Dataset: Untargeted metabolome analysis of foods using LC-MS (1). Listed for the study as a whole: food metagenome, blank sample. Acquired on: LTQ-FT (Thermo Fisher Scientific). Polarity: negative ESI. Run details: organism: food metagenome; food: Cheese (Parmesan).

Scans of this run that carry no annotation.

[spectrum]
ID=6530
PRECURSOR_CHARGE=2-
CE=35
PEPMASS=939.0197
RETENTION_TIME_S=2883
MZ & RelativeIntensity \\
439.402 & 22 \\
776.093 & 43 \\
776.706 & 45 \\
784.890 & 67 \\
793.568 & 26 \\
794.184 & 69 \\
918.049 & 34 \\
918.796 & 100 \\
930.822 & 55 \\
1459.884 & 33 \\

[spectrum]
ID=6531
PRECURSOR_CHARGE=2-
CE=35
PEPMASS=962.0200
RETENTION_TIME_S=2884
MZ & RelativeIntensity \\
685.575 & 97 \\
702.440 & 52 \\
761.458 & 49 \\
889.466 & 75 \\
896.690 & 71 \\
905.209 & 79 \\
919.838 & 40 \\
981.586 & 100 \\
1253.625 & 55 \\
1779.071 & 37 \\

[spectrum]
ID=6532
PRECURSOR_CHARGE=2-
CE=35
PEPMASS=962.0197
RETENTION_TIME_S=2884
MZ & RelativeIntensity \\
325.349 & 71 \\
634.545 & 100 \\
676.138 & 43 \\
939.763 & 61 \\
1904.187 & 39 \\
1914.920 & 35 \\

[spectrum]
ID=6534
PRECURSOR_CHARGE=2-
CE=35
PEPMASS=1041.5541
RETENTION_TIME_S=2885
MZ & RelativeIntensity \\
396.207 & 50 \\
521.703 & 41 \\
578.281 & 70 \\
586.034 & 41 \\
662.707 & 100 \\
786.409 & 96 \\
790.475 & 46 \\
795.742 & 55 \\
1024.721 & 69 \\
1025.940 & 65 \\

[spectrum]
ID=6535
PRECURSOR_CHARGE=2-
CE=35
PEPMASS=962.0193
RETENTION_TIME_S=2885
MZ & RelativeIntensity \\
339.416 & 31 \\
722.499 & 36 \\
806.640 & 100 \\
898.757 & 20 \\
905.448 & 59 \\
918.814 & 59 \\
941.632 & 47 \\
1360.927 & 82 \\
1644.093 & 29 \\
1858.654 & 27 \\

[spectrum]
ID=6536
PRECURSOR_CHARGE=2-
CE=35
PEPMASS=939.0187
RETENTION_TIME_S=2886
MZ & RelativeIntensity \\
776.251 & 79 \\
784.501 & 32 \\
785.117 & 49 \\
785.785 & 34 \\
793.806 & 100 \\
918.383 & 84 \\
919.137 & 41 \\
931.305 & 37 \\
1458.822 & 26 \\
1459.763 & 34 \\

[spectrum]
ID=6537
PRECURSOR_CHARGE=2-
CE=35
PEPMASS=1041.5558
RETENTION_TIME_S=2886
MZ & RelativeIntensity \\
667.125 & 13 \\
763.262 & 59 \\
1023.701 & 100 \\
1818.717 & 19 \\
1924.303 & 21 \\
1952.915 & 35 \\
1960.927 & 15 \\
1962.294 & 16 \\
1986.634 & 19 \\
1998.613 & 63 \\

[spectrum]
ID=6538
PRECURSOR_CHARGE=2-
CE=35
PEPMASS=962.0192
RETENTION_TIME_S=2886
MZ & RelativeIntensity \\
666.320 & 7 \\
738.328 & 4 \\
862.631 & 9 \\
901.467 & 4 \\
908.752 & 4 \\
916.947 & 4 \\
941.033 & 4 \\
947.663 & 100 \\
1849.803 & 4 \\
1899.648 & 4 \\

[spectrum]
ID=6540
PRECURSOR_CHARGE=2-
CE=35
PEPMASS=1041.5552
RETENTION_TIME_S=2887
MZ & RelativeIntensity \\
365.439 & 31 \\
490.468 & 100 \\
561.715 & 55 \\
575.603 & 24 \\
631.873 & 24 \\
662.767 & 27 \\
830.640 & 54 \\
936.808 & 42 \\
1944.567 & 38 \\
1964.159 & 23 \\

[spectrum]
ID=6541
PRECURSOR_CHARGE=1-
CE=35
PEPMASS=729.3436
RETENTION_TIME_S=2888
MZ & RelativeIntensity \\
443.328 & 8 \\
485.416 & 26 \\
487.392 & 10 \\
600.397 & 100 \\
667.419 & 4 \\
685.348 & 9 \\
699.506 & 38 \\
700.488 & 3 \\
711.446 & 25 \\

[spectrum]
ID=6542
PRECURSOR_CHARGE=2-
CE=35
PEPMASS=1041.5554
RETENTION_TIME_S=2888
MZ & RelativeIntensity \\
883.721 & 26 \\
953.649 & 58 \\
975.473 & 98 \\
998.983 & 28 \\
1024.059 & 28 \\
1460.937 & 24 \\
1945.027 & 18 \\
1950.363 & 46 \\
1973.959 & 35 \\
1997.464 & 100 \\

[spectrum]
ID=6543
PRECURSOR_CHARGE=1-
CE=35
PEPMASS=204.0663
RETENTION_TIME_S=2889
MZ & RelativeIntensity \\
116.056 & 12 \\
141.975 & 9 \\
158.020 & 89 \\
186.084 & 100 \\

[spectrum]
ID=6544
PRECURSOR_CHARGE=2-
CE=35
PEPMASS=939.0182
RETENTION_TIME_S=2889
MZ & RelativeIntensity \\
776.299 & 66 \\
784.763 & 64 \\
793.493 & 41 \\
794.331 & 73 \\
918.328 & 100 \\
919.175 & 27 \\
930.556 & 34 \\
931.216 & 33 \\
1458.805 & 40 \\
1459.962 & 36 \\

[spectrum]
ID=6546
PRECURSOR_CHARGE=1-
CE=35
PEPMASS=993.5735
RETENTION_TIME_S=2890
MZ & RelativeIntensity \\
464.498 & 5 \\
489.438 & 12 \\
507.378 & 100 \\
636.526 & 7 \\
654.508 & 61 \\
696.501 & 6 \\
750.291 & 10 \\
878.578 & 23 \\
949.628 & 3 \\

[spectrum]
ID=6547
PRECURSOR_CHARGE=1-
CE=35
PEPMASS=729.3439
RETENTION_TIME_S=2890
MZ & RelativeIntensity \\
243.062 & 3 \\
485.301 & 22 \\
487.384 & 8 \\
600.409 & 100 \\
667.388 & 4 \\
685.576 & 8 \\
699.554 & 12 \\
711.461 & 42 \\

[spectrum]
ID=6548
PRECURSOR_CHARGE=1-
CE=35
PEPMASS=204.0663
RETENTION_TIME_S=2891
MZ & RelativeIntensity \\
116.043 & 12 \\
142.055 & 10 \\
157.975 & 97 \\
186.011 & 100 \\

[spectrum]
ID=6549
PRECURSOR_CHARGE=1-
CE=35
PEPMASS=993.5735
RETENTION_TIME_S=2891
MZ & RelativeIntensity \\
489.479 & 11 \\
507.400 & 100 \\
508.501 & 12 \\
636.557 & 5 \\
654.490 & 54 \\
655.445 & 12 \\
696.538 & 7 \\
750.315 & 13 \\
878.521 & 29 \\
879.490 & 8 \\

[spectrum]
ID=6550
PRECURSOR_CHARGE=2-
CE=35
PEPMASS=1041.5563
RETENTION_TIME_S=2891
MZ & RelativeIntensity \\
849.434 & 20 \\
894.393 & 23 \\
919.084 & 31 \\
977.003 & 56 \\
1021.013 & 42 \\
1022.995 & 76 \\
1024.126 & 100 \\
1114.851 & 24 \\
1289.545 & 23 \\
1525.902 & 29 \\

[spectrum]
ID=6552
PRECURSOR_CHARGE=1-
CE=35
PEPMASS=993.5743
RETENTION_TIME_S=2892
MZ & RelativeIntensity \\
464.428 & 4 \\
489.376 & 13 \\
507.500 & 100 \\
636.543 & 5 \\
654.474 & 57 \\
696.489 & 7 \\
750.329 & 12 \\
768.589 & 3 \\
878.587 & 21 \\
949.684 & 3 \\

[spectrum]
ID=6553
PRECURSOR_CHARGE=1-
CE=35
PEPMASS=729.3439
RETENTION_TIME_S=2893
MZ & RelativeIntensity \\
243.170 & 4 \\
485.359 & 26 \\
487.264 & 13 \\
600.398 & 100 \\
667.520 & 13 \\
685.660 & 5 \\
699.223 & 6 \\
711.282 & 18 \\

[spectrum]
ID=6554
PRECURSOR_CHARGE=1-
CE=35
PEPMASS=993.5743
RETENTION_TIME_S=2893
MZ & RelativeIntensity \\
489.377 & 11 \\
507.392 & 100 \\
508.482 & 28 \\
654.460 & 46 \\
655.477 & 30 \\
696.449 & 6 \\
750.339 & 11 \\
751.415 & 8 \\
878.478 & 23 \\
879.464 & 15 \\

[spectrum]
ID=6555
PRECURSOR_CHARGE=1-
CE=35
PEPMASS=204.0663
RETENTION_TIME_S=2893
MZ & RelativeIntensity \\
115.987 & 11 \\
142.070 & 10 \\
158.066 & 88 \\
185.986 & 100 \\

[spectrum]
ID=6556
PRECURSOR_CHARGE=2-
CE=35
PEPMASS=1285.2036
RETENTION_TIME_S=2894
MZ & RelativeIntensity \\
1241.202 & 28 \\
1241.813 & 5 \\
1263.227 & 100 \\

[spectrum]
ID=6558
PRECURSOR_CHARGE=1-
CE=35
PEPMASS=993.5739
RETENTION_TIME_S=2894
MZ & RelativeIntensity \\
464.543 & 4 \\
489.377 & 10 \\
507.403 & 100 \\
636.433 & 4 \\
654.500 & 62 \\
696.365 & 9 \\
750.404 & 13 \\
878.520 & 30 \\
949.584 & 4 \\

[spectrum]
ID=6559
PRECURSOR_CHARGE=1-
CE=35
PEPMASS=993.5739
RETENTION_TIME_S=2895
MZ & RelativeIntensity \\
489.400 & 11 \\
507.405 & 100 \\
508.440 & 22 \\
636.475 & 6 \\
654.485 & 58 \\
655.541 & 17 \\
696.499 & 12 \\
750.354 & 15 \\
878.522 & 29 \\
879.528 & 8 \\

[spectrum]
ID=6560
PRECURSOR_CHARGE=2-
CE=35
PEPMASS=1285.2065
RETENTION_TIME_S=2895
MZ & RelativeIntensity \\
1241.306 & 31 \\
1263.250 & 100 \\

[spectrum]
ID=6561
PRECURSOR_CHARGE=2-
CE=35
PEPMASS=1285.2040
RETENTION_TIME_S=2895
MZ & RelativeIntensity \\
1241.547 & 28 \\
1263.489 & 100 \\

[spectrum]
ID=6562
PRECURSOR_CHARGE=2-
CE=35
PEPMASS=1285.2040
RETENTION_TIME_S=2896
MZ & RelativeIntensity \\
535.545 & 3 \\
836.622 & 3 \\
983.524 & 14 \\
984.813 & 3 \\
1032.571 & 3 \\
1173.514 & 4 \\
1241.257 & 38 \\
1263.118 & 100 \\
1266.903 & 6 \\

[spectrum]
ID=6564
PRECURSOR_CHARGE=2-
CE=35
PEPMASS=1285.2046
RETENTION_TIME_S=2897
MZ & RelativeIntensity \\
1241.187 & 25 \\
1241.787 & 4 \\
1263.143 & 100 \\
1263.818 & 7 \\

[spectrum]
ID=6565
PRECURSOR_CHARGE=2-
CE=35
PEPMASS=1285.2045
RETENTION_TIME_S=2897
MZ & RelativeIntensity \\
1241.492 & 29 \\
1263.415 & 100 \\

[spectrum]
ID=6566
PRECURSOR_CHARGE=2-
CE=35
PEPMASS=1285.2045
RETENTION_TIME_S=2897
MZ & RelativeIntensity \\
885.575 & 4 \\
895.213 & 4 \\
1112.357 & 3 \\
1158.394 & 3 \\
1173.419 & 5 \\
1232.303 & 4 \\
1241.145 & 57 \\
1263.100 & 100 \\
1263.762 & 5 \\
1976.999 & 6 \\

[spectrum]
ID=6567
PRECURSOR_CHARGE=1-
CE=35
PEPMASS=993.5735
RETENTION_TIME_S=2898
MZ & RelativeIntensity \\
507.416 & 91 \\
508.389 & 100 \\
509.507 & 16 \\
654.515 & 30 \\
655.484 & 70 \\
656.589 & 17 \\
697.485 & 13 \\
751.388 & 17 \\
879.540 & 45 \\
880.443 & 11 \\

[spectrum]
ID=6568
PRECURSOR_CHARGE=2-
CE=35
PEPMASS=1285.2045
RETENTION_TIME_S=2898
MZ & RelativeIntensity \\
1242.029 & 25 \\
1242.847 & 12 \\
1263.962 & 100 \\
1264.719 & 22 \\
1946.675 & 44 \\

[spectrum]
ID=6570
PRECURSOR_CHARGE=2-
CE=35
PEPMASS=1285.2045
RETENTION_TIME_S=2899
MZ & RelativeIntensity \\
1241.613 & 32 \\
1263.559 & 100 \\
1264.208 & 3 \\

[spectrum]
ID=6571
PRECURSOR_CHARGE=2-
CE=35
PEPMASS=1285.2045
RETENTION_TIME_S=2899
MZ & RelativeIntensity \\
1241.221 & 35 \\
1263.153 & 100 \\

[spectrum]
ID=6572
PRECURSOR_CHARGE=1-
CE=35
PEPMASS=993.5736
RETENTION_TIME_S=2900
MZ & RelativeIntensity \\
490.484 & 13 \\
507.414 & 89 \\
508.421 & 100 \\
509.489 & 17 \\
654.464 & 32 \\
655.484 & 73 \\
656.492 & 22 \\
751.419 & 18 \\
879.523 & 46 \\
880.590 & 10 \\

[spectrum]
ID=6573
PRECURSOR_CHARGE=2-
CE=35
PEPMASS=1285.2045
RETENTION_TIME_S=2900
MZ & RelativeIntensity \\
1242.010 & 30 \\
1263.939 & 100 \\

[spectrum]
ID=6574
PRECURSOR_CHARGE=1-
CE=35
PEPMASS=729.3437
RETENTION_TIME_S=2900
MZ & RelativeIntensity \\
485.314 & 16 \\
487.288 & 14 \\
600.395 & 100 \\
685.564 & 5 \\
711.415 & 34 \\

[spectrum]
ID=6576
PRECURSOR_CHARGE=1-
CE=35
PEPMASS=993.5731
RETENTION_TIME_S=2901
MZ & RelativeIntensity \\
490.466 & 13 \\
507.492 & 98 \\
508.452 & 100 \\
509.548 & 15 \\
654.623 & 41 \\
655.529 & 74 \\
656.648 & 18 \\
751.376 & 19 \\
879.502 & 47 \\
880.608 & 12 \\

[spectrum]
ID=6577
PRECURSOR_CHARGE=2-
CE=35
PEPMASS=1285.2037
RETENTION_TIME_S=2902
MZ & RelativeIntensity \\
1241.959 & 27 \\
1263.911 & 100 \\

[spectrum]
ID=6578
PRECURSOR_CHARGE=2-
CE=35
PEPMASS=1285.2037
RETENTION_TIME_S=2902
MZ & RelativeIntensity \\
1242.601 & 5 \\
1243.384 & 3 \\
1264.563 & 9 \\
1265.271 & 5 \\
1985.861 & 100 \\

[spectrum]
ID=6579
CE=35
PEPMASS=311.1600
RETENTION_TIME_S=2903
MZ & RelativeIntensity \\
129.981 & 58 \\
180.004 & 100 \\
182.145 & 13 \\
195.034 & 17 \\
197.125 & 16 \\
249.222 & 7 \\
267.252 & 44 \\

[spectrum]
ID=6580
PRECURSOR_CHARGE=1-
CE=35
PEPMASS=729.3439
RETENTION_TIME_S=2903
MZ & RelativeIntensity \\
485.320 & 20 \\
487.416 & 11 \\
600.329 & 100 \\
601.374 & 15 \\
667.466 & 9 \\
685.478 & 5 \\
711.341 & 40 \\
712.395 & 4 \\

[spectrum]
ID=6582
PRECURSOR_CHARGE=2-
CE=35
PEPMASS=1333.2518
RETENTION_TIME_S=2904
MZ & RelativeIntensity \\
1289.241 & 36 \\
1311.181 & 100 \\

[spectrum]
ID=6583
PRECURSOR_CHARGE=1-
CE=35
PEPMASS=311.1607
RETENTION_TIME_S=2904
MZ & RelativeIntensity \\
129.989 & 60 \\
179.995 & 100 \\
182.029 & 15 \\
195.114 & 18 \\
197.071 & 16 \\
249.213 & 6 \\
267.278 & 43 \\
293.257 & 6 \\

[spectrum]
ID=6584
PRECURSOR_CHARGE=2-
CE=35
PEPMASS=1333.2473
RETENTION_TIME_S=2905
MZ & RelativeIntensity \\
1289.593 & 35 \\
1311.481 & 100 \\

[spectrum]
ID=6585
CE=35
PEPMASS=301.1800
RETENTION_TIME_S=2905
MZ & RelativeIntensity \\
115.997 & 28 \\
129.995 & 100 \\
152.084 & 7 \\
166.121 & 8 \\
170.022 & 21 \\
184.102 & 28 \\
185.203 & 8 \\
229.207 & 6 \\
257.301 & 16 \\

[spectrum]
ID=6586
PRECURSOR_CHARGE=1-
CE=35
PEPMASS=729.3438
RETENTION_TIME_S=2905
MZ & RelativeIntensity \\
485.470 & 22 \\
486.339 & 7 \\
487.379 & 7 \\
488.417 & 7 \\
600.425 & 100 \\
601.431 & 37 \\
667.438 & 3 \\
685.363 & 8 \\
711.437 & 33 \\
712.412 & 17 \\

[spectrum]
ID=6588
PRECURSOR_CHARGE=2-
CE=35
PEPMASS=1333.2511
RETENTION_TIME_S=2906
MZ & RelativeIntensity \\
1289.606 & 38 \\
1310.922 & 8 \\
1311.545 & 100 \\

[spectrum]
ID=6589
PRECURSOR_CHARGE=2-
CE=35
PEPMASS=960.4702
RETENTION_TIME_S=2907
MZ & RelativeIntensity \\
878.842 & 40 \\
887.642 & 46 \\
927.754 & 24 \\
936.839 & 53 \\
937.490 & 19 \\
942.690 & 100 \\
943.680 & 28 \\
945.662 & 25 \\
946.414 & 28 \\
951.413 & 16 \\

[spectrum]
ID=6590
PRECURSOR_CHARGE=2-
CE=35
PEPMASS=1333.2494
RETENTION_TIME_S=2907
MZ & RelativeIntensity \\
1289.254 & 32 \\
1311.206 & 100 \\

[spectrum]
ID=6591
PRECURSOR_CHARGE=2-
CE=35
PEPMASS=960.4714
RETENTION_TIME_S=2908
MZ & RelativeIntensity \\
869.538 & 11 \\
878.505 & 14 \\
879.125 & 12 \\
887.781 & 19 \\
927.838 & 22 \\
931.124 & 17 \\
936.753 & 65 \\
939.619 & 15 \\
942.692 & 100 \\
946.012 & 11 \\

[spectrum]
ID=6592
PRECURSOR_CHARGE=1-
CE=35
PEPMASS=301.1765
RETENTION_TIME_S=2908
MZ & RelativeIntensity \\
116.005 & 39 \\
129.973 & 100 \\
152.047 & 9 \\
166.105 & 11 \\
170.076 & 21 \\
184.013 & 42 \\
185.163 & 8 \\
229.258 & 11 \\
239.215 & 4 \\
257.210 & 21 \\

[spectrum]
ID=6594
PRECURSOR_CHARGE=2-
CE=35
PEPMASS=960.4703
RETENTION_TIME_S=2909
MZ & RelativeIntensity \\
869.646 & 19 \\
878.637 & 44 \\
879.515 & 15 \\
887.591 & 24 \\
888.193 & 14 \\
936.731 & 75 \\
939.717 & 22 \\
942.737 & 100 \\
945.593 & 31 \\
1377.880 & 15 \\

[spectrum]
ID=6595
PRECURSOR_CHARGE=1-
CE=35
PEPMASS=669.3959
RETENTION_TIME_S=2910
MZ & RelativeIntensity \\
199.188 & 11 \\
243.243 & 7 \\
276.320 & 10 \\
294.295 & 41 \\
311.280 & 6 \\
340.315 & 6 \\
471.347 & 64 \\
494.374 & 36 \\
520.433 & 49 \\
538.373 & 100 \\

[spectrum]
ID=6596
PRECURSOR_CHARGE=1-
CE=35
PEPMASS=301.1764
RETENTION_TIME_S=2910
MZ & RelativeIntensity \\
116.009 & 59 \\
130.002 & 100 \\
151.941 & 9 \\
166.032 & 14 \\
170.040 & 22 \\
184.074 & 45 \\
185.173 & 11 \\
229.181 & 11 \\
257.223 & 24 \\

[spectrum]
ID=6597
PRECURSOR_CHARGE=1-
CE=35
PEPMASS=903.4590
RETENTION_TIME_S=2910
MZ & RelativeIntensity \\
357.207 & 6 \\
374.292 & 33 \\
489.360 & 14 \\
527.420 & 20 \\
694.586 & 8 \\
733.580 & 11 \\
738.372 & 11 \\
841.218 & 3 \\
841.851 & 6 \\
885.520 & 100 \\

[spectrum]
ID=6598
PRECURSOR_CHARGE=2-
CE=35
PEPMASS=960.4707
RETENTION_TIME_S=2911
MZ & RelativeIntensity \\
482.467 & 13 \\
869.583 & 13 \\
878.633 & 47 \\
887.707 & 25 \\
927.723 & 26 \\
929.771 & 10 \\
930.859 & 16 \\
936.763 & 64 \\
942.802 & 100 \\
945.706 & 34 \\

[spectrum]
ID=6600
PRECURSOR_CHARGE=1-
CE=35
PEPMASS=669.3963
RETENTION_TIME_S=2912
MZ & RelativeIntensity \\
199.136 & 14 \\
276.230 & 6 \\
294.263 & 32 \\
296.267 & 7 \\
340.285 & 6 \\
471.376 & 52 \\
494.356 & 32 \\
520.441 & 47 \\
538.381 & 100 \\
625.530 & 6 \\

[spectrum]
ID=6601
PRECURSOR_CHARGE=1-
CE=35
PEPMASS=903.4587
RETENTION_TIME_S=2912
MZ & RelativeIntensity \\
374.301 & 33 \\
489.383 & 13 \\
527.484 & 17 \\
694.540 & 7 \\
733.511 & 11 \\
738.464 & 15 \\
841.631 & 7 \\
885.499 & 100 \\

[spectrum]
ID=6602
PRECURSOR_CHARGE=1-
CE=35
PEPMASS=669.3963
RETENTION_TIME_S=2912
MZ & RelativeIntensity \\
199.173 & 17 \\
294.287 & 31 \\
295.317 & 9 \\
471.365 & 63 \\
472.388 & 22 \\
494.439 & 27 \\
520.396 & 39 \\
521.469 & 17 \\
538.375 & 100 \\
539.358 & 43 \\

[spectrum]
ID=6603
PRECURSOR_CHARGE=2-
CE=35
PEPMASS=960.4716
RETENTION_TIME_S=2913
MZ & RelativeIntensity \\
482.551 & 11 \\
838.639 & 10 \\
878.576 & 48 \\
887.462 & 12 \\
936.669 & 40 \\
939.661 & 15 \\
942.651 & 100 \\
943.582 & 16 \\
945.543 & 26 \\
1446.927 & 13 \\

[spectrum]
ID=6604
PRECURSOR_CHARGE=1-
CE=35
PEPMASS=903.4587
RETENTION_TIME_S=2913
MZ & RelativeIntensity \\
374.195 & 42 \\
375.301 & 7 \\
489.318 & 18 \\
527.327 & 20 \\
733.479 & 14 \\
738.355 & 17 \\
739.328 & 7 \\
841.544 & 7 \\
885.448 & 100 \\
886.508 & 52 \\

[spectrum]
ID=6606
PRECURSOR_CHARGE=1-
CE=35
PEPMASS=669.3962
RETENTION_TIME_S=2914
MZ & RelativeIntensity \\
199.155 & 14 \\
243.145 & 6 \\
294.210 & 32 \\
311.270 & 6 \\
340.306 & 6 \\
471.293 & 62 \\
494.424 & 28 \\
520.468 & 37 \\
538.346 & 100 \\
625.543 & 6 \\

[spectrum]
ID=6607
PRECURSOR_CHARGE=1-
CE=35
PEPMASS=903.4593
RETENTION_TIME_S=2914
MZ & RelativeIntensity \\
374.295 & 32 \\
489.367 & 13 \\
527.406 & 18 \\
694.530 & 6 \\
733.426 & 11 \\
738.414 & 14 \\
841.601 & 7 \\
885.453 & 100 \\

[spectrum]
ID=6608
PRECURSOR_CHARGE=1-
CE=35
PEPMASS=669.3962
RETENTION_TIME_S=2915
MZ & RelativeIntensity \\
199.104 & 17 \\
294.338 & 36 \\
471.331 & 63 \\
472.368 & 19 \\
494.434 & 29 \\
495.518 & 12 \\
520.426 & 46 \\
521.417 & 12 \\
538.377 & 100 \\
539.355 & 32 \\

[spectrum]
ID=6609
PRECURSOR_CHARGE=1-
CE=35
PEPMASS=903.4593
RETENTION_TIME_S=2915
MZ & RelativeIntensity \\
374.194 & 33 \\
375.259 & 7 \\
489.357 & 16 \\
527.406 & 20 \\
528.379 & 7 \\
694.438 & 7 \\
733.410 & 12 \\
738.388 & 15 \\
885.457 & 100 \\
886.489 & 61 \\

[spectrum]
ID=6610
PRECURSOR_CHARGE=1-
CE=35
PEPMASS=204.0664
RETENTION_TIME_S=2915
MZ & RelativeIntensity \\
115.985 & 12 \\
142.061 & 12 \\
158.004 & 95 \\
185.983 & 100 \\

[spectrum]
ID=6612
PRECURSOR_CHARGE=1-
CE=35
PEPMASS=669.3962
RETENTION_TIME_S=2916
MZ & RelativeIntensity \\
199.143 & 14 \\
294.241 & 34 \\
471.359 & 56 \\
472.463 & 20 \\
494.435 & 26 \\
495.475 & 11 \\
520.397 & 39 \\
521.376 & 20 \\
538.385 & 100 \\
539.381 & 36 \\

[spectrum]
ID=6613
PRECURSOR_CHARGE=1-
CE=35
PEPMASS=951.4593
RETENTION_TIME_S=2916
MZ & RelativeIntensity \\
348.332 & 4 \\
392.268 & 5 \\
415.385 & 5 \\
689.442 & 7 \\
707.375 & 14 \\
822.450 & 100 \\
889.611 & 6 \\
907.609 & 6 \\
933.522 & 25 \\

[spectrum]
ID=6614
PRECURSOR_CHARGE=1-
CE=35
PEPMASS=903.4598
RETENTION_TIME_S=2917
MZ & RelativeIntensity \\
374.212 & 37 \\
375.341 & 7 \\
489.329 & 14 \\
527.404 & 20 \\
528.318 & 9 \\
694.508 & 7 \\
733.469 & 14 \\
738.388 & 16 \\
885.460 & 100 \\
886.510 & 56 \\

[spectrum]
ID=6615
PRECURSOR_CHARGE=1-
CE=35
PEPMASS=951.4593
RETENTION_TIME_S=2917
MZ & RelativeIntensity \\
392.146 & 7 \\
415.308 & 5 \\
689.522 & 6 \\
707.412 & 13 \\
708.431 & 8 \\
822.482 & 100 \\
823.510 & 53 \\
907.594 & 5 \\
933.462 & 24 \\
934.554 & 13 \\

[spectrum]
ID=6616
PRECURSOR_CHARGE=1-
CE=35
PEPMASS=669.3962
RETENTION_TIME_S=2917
MZ & RelativeIntensity \\
294.174 & 29 \\
295.297 & 24 \\
471.441 & 27 \\
472.377 & 62 \\
473.416 & 19 \\
495.403 & 29 \\
521.379 & 36 \\
538.336 & 22 \\
539.400 & 100 \\
540.487 & 37 \\

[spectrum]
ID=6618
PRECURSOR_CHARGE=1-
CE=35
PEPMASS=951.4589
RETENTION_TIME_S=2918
MZ & RelativeIntensity \\
392.237 & 5 \\
415.380 & 4 \\
689.446 & 6 \\
707.474 & 15 \\
822.450 & 100 \\
889.588 & 5 \\
907.527 & 5 \\
933.512 & 24 \\

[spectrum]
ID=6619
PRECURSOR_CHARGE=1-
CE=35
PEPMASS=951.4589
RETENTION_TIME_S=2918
MZ & RelativeIntensity \\
392.186 & 7 \\
415.293 & 4 \\
689.491 & 6 \\
707.415 & 13 \\
708.475 & 5 \\
822.494 & 100 \\
823.451 & 41 \\
907.470 & 5 \\
933.452 & 24 \\
934.431 & 11 \\

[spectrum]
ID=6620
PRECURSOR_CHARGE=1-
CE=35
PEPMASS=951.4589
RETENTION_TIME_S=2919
MZ & RelativeIntensity \\
392.195 & 4 \\
690.488 & 6 \\
708.498 & 12 \\
822.640 & 15 \\
823.531 & 100 \\
824.494 & 25 \\
890.462 & 5 \\
908.538 & 6 \\
934.439 & 27 \\
935.475 & 8 \\

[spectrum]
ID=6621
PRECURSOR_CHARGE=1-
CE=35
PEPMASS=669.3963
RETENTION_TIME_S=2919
MZ & RelativeIntensity \\
199.043 & 13 \\
294.177 & 29 \\
295.198 & 22 \\
471.442 & 26 \\
472.371 & 53 \\
495.410 & 29 \\
521.376 & 50 \\
538.449 & 27 \\
539.424 & 100 \\
540.445 & 19 \\

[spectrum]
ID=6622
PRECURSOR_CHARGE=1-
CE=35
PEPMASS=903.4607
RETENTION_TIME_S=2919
MZ & RelativeIntensity \\
374.252 & 28 \\
375.307 & 18 \\
376.370 & 10 \\
489.269 & 11 \\
490.256 & 19 \\
528.361 & 20 \\
734.499 & 13 \\
739.483 & 13 \\
886.463 & 100 \\
887.499 & 98 \\

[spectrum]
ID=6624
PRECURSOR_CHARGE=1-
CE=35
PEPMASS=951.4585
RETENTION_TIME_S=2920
MZ & RelativeIntensity \\
348.349 & 3 \\
392.215 & 5 \\
415.352 & 5 \\
689.438 & 6 \\
707.387 & 17 \\
822.469 & 100 \\
889.452 & 5 \\
907.640 & 6 \\
933.397 & 22 \\

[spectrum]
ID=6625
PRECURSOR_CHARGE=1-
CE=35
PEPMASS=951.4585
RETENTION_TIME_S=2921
MZ & RelativeIntensity \\
392.215 & 7 \\
415.319 & 6 \\
689.425 & 6 \\
707.429 & 14 \\
708.550 & 5 \\
822.509 & 100 \\
823.471 & 46 \\
907.519 & 5 \\
933.427 & 27 \\
934.513 & 11 \\

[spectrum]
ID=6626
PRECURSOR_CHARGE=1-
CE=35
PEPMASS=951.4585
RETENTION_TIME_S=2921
MZ & RelativeIntensity \\
392.146 & 4 \\
690.443 & 5 \\
708.458 & 12 \\
822.674 & 19 \\
823.485 & 100 \\
824.469 & 26 \\
890.492 & 5 \\
908.527 & 7 \\
934.447 & 29 \\
935.541 & 8 \\

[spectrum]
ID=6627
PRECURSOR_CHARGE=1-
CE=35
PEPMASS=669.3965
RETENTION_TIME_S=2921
MZ & RelativeIntensity \\
199.154 & 13 \\
294.208 & 28 \\
295.288 & 21 \\
471.347 & 23 \\
472.331 & 49 \\
495.461 & 24 \\
521.404 & 45 \\
538.397 & 23 \\
539.428 & 100 \\
540.368 & 25 \\

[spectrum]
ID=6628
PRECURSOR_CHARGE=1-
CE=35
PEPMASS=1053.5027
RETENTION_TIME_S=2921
MZ & RelativeIntensity \\
489.482 & 3 \\
550.456 & 8 \\
562.451 & 5 \\
652.460 & 17 \\
838.521 & 28 \\
909.562 & 27 \\
931.536 & 4 \\
1023.532 & 100 \\
1035.570 & 58 \\

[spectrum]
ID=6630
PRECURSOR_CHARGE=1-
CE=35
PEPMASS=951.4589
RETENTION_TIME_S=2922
MZ & RelativeIntensity \\
392.140 & 4 \\
690.474 & 6 \\
708.444 & 12 \\
709.417 & 5 \\
822.515 & 12 \\
823.503 & 100 \\
824.458 & 37 \\
908.529 & 5 \\
934.451 & 27 \\
935.547 & 10 \\

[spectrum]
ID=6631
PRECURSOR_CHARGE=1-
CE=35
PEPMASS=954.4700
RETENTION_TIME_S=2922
MZ & RelativeIntensity \\
691.464 & 5 \\
708.503 & 7 \\
709.457 & 13 \\
822.519 & 6 \\
823.575 & 32 \\
824.506 & 100 \\
825.483 & 37 \\
909.581 & 7 \\
935.446 & 30 \\
936.514 & 12 \\

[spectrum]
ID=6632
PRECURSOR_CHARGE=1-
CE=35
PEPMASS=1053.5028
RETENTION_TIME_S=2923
MZ & RelativeIntensity \\
550.148 & 7 \\
562.272 & 7 \\
652.501 & 21 \\
838.601 & 27 \\
909.550 & 42 \\
924.570 & 7 \\
966.530 & 6 \\
1023.519 & 100 \\
1035.003 & 8 \\
1035.704 & 45 \\

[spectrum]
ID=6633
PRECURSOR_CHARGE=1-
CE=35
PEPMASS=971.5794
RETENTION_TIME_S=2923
MZ & RelativeIntensity \\
928.311 & 13 \\
941.641 & 14 \\
953.464 & 100 \\

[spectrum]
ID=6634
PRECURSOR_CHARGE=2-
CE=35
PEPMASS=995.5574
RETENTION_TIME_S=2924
MZ & RelativeIntensity \\
439.497 & 21 \\
710.572 & 24 \\
784.791 & 44 \\
793.753 & 61 \\
823.771 & 35 \\
832.723 & 100 \\
849.260 & 33 \\
974.823 & 82 \\
987.234 & 33 \\
1458.869 & 23 \\

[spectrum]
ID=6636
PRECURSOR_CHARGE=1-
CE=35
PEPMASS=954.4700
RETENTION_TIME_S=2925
MZ & RelativeIntensity \\
691.534 & 6 \\
708.479 & 6 \\
709.450 & 12 \\
822.515 & 7 \\
823.650 & 34 \\
824.478 & 100 \\
825.486 & 36 \\
909.591 & 6 \\
935.400 & 32 \\
936.468 & 11 \\

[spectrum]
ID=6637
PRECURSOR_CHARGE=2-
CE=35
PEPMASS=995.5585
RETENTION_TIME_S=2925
MZ & RelativeIntensity \\
439.405 & 23 \\
784.815 & 53 \\
793.813 & 65 \\
824.224 & 25 \\
832.696 & 100 \\
849.066 & 23 \\
974.815 & 85 \\
987.257 & 38 \\
1569.830 & 23 \\
1963.995 & 32 \\

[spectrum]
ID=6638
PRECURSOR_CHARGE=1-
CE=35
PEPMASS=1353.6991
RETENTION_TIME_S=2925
MZ & RelativeIntensity \\
960.624 & 5 \\
977.498 & 5 \\
1171.566 & 6 \\
1188.613 & 12 \\
1197.572 & 6 \\
1293.594 & 5 \\
1311.625 & 30 \\
1318.647 & 9 \\
1335.873 & 26 \\
1336.664 & 100 \\

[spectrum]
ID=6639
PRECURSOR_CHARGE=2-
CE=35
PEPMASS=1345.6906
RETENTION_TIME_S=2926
MZ & RelativeIntensity \\
1006.643 & 19 \\
1017.567 & 16 \\
1114.591 & 75 \\
1115.662 & 18 \\
1260.702 & 19 \\
1281.496 & 100 \\
1324.924 & 17 \\
1430.730 & 22 \\
1558.728 & 57 \\
1559.777 & 24 \\

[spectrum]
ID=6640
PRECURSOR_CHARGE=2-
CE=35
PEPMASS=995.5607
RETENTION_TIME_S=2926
MZ & RelativeIntensity \\
784.824 & 62 \\
793.541 & 30 \\
794.158 & 39 \\
823.852 & 31 \\
832.682 & 100 \\
849.229 & 45 \\
974.614 & 80 \\
975.243 & 36 \\
987.175 & 30 \\
1569.907 & 31 \\

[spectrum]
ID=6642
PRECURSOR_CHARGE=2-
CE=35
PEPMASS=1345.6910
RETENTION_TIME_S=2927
MZ & RelativeIntensity \\
1006.781 & 24 \\
1114.569 & 94 \\
1115.527 & 25 \\
1260.470 & 32 \\
1272.485 & 25 \\
1281.438 & 100 \\
1324.898 & 28 \\
1430.700 & 34 \\
1558.642 & 65 \\
1559.774 & 27 \\

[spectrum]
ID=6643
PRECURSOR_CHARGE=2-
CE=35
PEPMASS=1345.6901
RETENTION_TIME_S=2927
MZ & RelativeIntensity \\
1114.554 & 84 \\
1115.632 & 41 \\
1260.680 & 20 \\
1272.942 & 27 \\
1281.462 & 100 \\
1282.234 & 24 \\
1328.778 & 28 \\
1430.802 & 33 \\
1558.741 & 60 \\
1559.729 & 45 \\

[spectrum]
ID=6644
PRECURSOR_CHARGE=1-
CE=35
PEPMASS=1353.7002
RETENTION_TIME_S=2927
MZ & RelativeIntensity \\
960.585 & 4 \\
977.555 & 4 \\
1171.683 & 5 \\
1188.700 & 11 \\
1197.669 & 5 \\
1293.658 & 6 \\
1311.646 & 30 \\
1318.570 & 10 \\
1335.796 & 31 \\
1336.656 & 100 \\

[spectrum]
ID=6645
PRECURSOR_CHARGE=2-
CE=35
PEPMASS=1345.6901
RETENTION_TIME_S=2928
MZ & RelativeIntensity \\
1006.590 & 21 \\
1017.526 & 19 \\
1114.555 & 100 \\
1260.632 & 27 \\
1281.152 & 93 \\
1324.649 & 32 \\
1328.130 & 27 \\
1430.713 & 29 \\
1558.723 & 80 \\
1991.256 & 19 \\

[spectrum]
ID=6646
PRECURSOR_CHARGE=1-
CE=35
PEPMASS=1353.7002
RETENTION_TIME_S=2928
MZ & RelativeIntensity \\
1188.673 & 12 \\
1197.573 & 7 \\
1293.701 & 5 \\
1311.668 & 28 \\
1312.711 & 12 \\
1318.582 & 10 \\
1319.590 & 7 \\
1335.673 & 26 \\
1336.691 & 100 \\
1337.671 & 45 \\

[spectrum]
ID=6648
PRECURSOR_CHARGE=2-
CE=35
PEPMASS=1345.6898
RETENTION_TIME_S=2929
MZ & RelativeIntensity \\
1114.585 & 100 \\
1115.612 & 26 \\
1260.542 & 31 \\
1281.065 & 50 \\
1281.687 & 59 \\
1325.011 & 34 \\
1328.291 & 36 \\
1430.705 & 45 \\
1558.759 & 71 \\
1559.702 & 38 \\

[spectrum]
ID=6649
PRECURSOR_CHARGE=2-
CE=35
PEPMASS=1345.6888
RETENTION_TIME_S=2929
MZ & RelativeIntensity \\
1006.912 & 22 \\
1114.636 & 73 \\
1115.612 & 44 \\
1272.682 & 23 \\
1273.510 & 22 \\
1281.787 & 100 \\
1328.528 & 23 \\
1430.687 & 21 \\
1558.746 & 44 \\
1559.745 & 53 \\
